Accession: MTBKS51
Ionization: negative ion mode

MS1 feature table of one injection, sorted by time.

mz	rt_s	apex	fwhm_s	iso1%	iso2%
195.809	696	2.9e1	7	-	-
144.919	696	1.1e1	7	-	-
188.839	696	3.0e0	5	-	-
141.870	697	1.1e1	9	-	-
146.939	697	9.1e0	2	-	-
162.838	697	2.2e1	7	-	-
178.978	697	7.8e0	4	-	-
122.894	698	5.1e0	5	-	-
179.839	698	7.8e0	6	-	-
287.781	698	4.1e0	4	-	-
187.847	699	1.0e1	3	-	-
103.922	699	7.2e0	5	-	-
136.894	699	1.4e1	4	-	-
144.928	699	1.2e1	4	-	-
134.992	699	9.1e0	5	-	-
118.935	699	8.0e0	4	-	-
176.860	699	4.1e0	5	-	-
101.938	700	8.1e0	5	-	-
197.857	700	6.9e0	6	-	-
197.809	701	3.3e1	27	-	-
206.977	701	1.8e1	5	-	-
118.998	701	8.3e0	8	-	-
173.878	701	8.1e0	5	-	-
123.902	701	6.1e0	5	-	-
170.837	702	2.3e1	4	-	-
117.931	702	2.1e1	3	-	-
163.869	702	9.1e0	5	-	-
137.010	703	3.6e1	20	-	-
297.157	703	1.8e1	3	-	-
112.989	703	5.1e0	4	-	-
201.801	703	3.0e0	5	-	-
241.791	703	6.1e0	4	-	-
155.870	704	5.1e0	4	-	-
200.857	704	7.1e0	8	-	-
102.948	705	1.8e1	5	-	-
164.838	705	1.5e1	4	-	-
162.982	705	1.0e1	4	-	-
151.876	705	7.1e0	3	-	-
145.939	705	5.1e0	4	-	-
114.936	705	1.2e1	25	-	-
103.923	705	9.2e0	4	-	-
153.878	705	6.1e0	3	-	-
172.831	706	1.9e1	7	-	-
178.865	706	1.1e1	3	-	-
199.803	707	1.8e1	8	-	-
159.864	707	1.4e1	2	-	-
118.993	707	8.1e0	6	-	-
206.830	707	5.1e0	4	-	-
136.893	707	1.6e1	3	-	-
173.870	707	8.5e0	5	-	-
125.926	708	1.5e1	5	-	-
339.192	708	7.1e0	4	-	-
298.160	708	5.1e0	3	-	-
123.881	708	4.1e0	7	-	-
465.314	708	5.1e0	6	-	-
195.813	709	2.5e1	19	-	-
134.989	709	1.3e1	5	-	-
241.802	709	6.1e0	4	-	-
127.870	710	2.4e1	6	-	-
103.919	710	1.3e1	7	-	-
145.930	711	9.1e0	7	-	-
134.984	711	9.1e0	3	-	-
206.974	712	1.2e1	4	-	-
176.859	712	4.1e0	6	-	-
162.839	712	2.2e1	6	-	-
113.929	712	5.1e0	3	-	-
405.261	713	1.6e1	5	-	-
143.983	713	4.1e0	6	-	-
117.928	714	3.1e1	4	-	-
136.888	714	1.5e1	5	-	-
143.867	714	7.9e0	4	-	-
207.843	714	7.1e0	6	-	-
216.856	715	1.0e1	4	-	-
179.845	715	5.1e0	5	-	-
125.876	715	2.7e1	4	-	-
112.983	715	7.0e0	5	-	-
173.874	716	7.1e0	6	-	-
218.989	716	3.0e0	4	-	-
160.846	717	2.4e1	9	-	-
200.850	717	4.1e0	4	-	-
141.868	717	1.0e1	7	-	-
183.011	717	8.1e0	6	-	-
118.992	717	7.6e0	6	-	-
311.169	718	1.8e1	5	-	-
183.017	718	9.1e0	10	-	-
102.951	718	2.1e1	6	-	-
127.872	718	1.7e1	5	-	-
134.892	719	2.8e1	8	-	-
153.877	719	6.1e0	4	-	-
172.832	721	2.5e1	4	-	-
146.942	721	9.8e0	6	-	-
136.891	721	1.3e1	10	-	-
197.807	722	2.7e1	4	-	-
173.863	722	8.9e0	6	-	-
265.146	723	1.5e1	6	-	-
112.984	723	1.0e1	5	-	-
135.898	723	7.7e0	4	-	-
134.892	724	2.8e1	2	-	-
125.928	724	2.3e1	6	-	-
217.861	724	5.1e0	7	-	-
